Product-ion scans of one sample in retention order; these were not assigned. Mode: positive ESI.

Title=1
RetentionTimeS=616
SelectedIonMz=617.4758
#MZ,Abund
163.960,26
177.096,31
199.022,33
211.118,30
299.120,29
316.948,24
334.968,32
342.151,29
367.216,32
399.260,24
411.168,26
457.994,33
477.998,28
557.425,30
558.016,34
591.219,28
614.773,32
617.478,100

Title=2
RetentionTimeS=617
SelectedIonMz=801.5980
#MZ,Abund
120.966,49
146.983,49
225.067,40
246.025,46
289.242,42
423.113,43
451.031,40
508.441,43
514.987,43
559.344,50
575.490,76
604.472,48
703.593,48
731.613,43
732.634,100
733.554,38
734.616,45
734.647,41

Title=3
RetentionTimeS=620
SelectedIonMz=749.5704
#MZ,Abund
135.116,13
243.139,14
244.138,14
256.149,14
258.154,35
259.167,100
260.166,31
261.177,35
277.182,15
283.261,15
297.153,14
407.973,15
524.384,14
574.972,19
746.576,19
747.479,17
747.597,23
749.562,75

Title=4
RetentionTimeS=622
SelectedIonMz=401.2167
#MZ,Abund
147.119,14
149.988,8
158.967,10
159.973,7
230.056,9
248.090,8
264.111,12
266.099,11
271.004,8
278.096,9
289.092,7
325.140,9
345.156,17
352.677,100
353.175,15
353.682,48
354.181,45
370.002,7

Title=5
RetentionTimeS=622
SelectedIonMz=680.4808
#MZ,Abund
271.887,4
383.119,7
439.205,23
440.206,5
495.184,4
495.257,100
496.263,47
497.263,10
551.323,93
552.322,39
553.327,12
607.382,59
608.389,33
609.386,5
663.447,29
664.450,16
677.442,5
678.400,5

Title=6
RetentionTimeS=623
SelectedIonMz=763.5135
#MZ,Abund
100.106,7
101.071,100
102.076,18
102.126,8
103.075,9
226.045,7
298.056,10
309.196,9
366.266,8
413.976,7
495.259,9
552.316,7
554.163,7
607.381,14
664.337,15
665.305,11
733.540,7
763.508,9

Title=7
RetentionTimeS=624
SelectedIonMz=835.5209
#MZ,Abund
111.111,10
135.967,11
156.987,9
158.971,8
173.080,100
174.103,16
221.088,8
271.095,8
299.070,8
355.044,7
355.074,13
356.082,13
360.035,25
583.421,10
675.482,9
685.351,8
685.433,16
686.425,15

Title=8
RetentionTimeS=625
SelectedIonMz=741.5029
#MZ,Abund
160.980,13
164.008,13
205.188,14
237.121,13
313.159,10
439.018,10
583.426,13
600.473,10
607.388,11
659.506,11
683.972,12
685.331,10
685.441,27
729.258,10
739.241,13
739.487,10
739.553,12
741.502,100

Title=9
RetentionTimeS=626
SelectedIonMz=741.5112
#MZ,Abund
133.100,10
137.102,11
190.990,12
284.239,9
285.132,10
299.229,10
363.311,11
453.050,9
597.464,12
599.516,13
601.521,12
609.512,8
660.935,8
676.499,8
685.433,25
738.639,8
739.473,12
741.504,100

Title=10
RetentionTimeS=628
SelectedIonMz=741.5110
#MZ,Abund
107.962,6
124.934,10
150.102,8
154.082,6
195.007,6
200.099,8
295.229,7
309.273,6
389.232,7
408.222,7
425.006,6
472.154,7
481.031,6
543.224,6
560.523,7
599.484,8
739.189,9
741.502,100

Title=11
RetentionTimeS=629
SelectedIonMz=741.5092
#MZ,Abund
131.082,6
175.148,5
225.055,5
281.036,4
309.146,4
560.379,5
598.509,4
603.899,6
603.937,4
614.920,4
672.613,5
673.009,4
721.127,5
724.943,4
725.472,4
738.590,4
739.016,6
741.514,100

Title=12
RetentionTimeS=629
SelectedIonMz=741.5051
#MZ,Abund
111.118,3
123.119,3
141.055,3
143.010,3
175.157,2
197.014,3
217.178,3
317.202,2
348.105,4
524.968,2
538.437,3
597.473,3
599.501,3
682.602,3
685.379,2
685.446,5
685.523,3
741.500,100

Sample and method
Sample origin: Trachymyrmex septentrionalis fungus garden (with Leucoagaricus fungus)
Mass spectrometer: maXis
Latitude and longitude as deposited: 34.68 N, 78.60 W
Health: healthy
Extract: dichloromethane-methanol 2:1
Setting: North Carolina (colony collection site)
Material: fungus garden
Method: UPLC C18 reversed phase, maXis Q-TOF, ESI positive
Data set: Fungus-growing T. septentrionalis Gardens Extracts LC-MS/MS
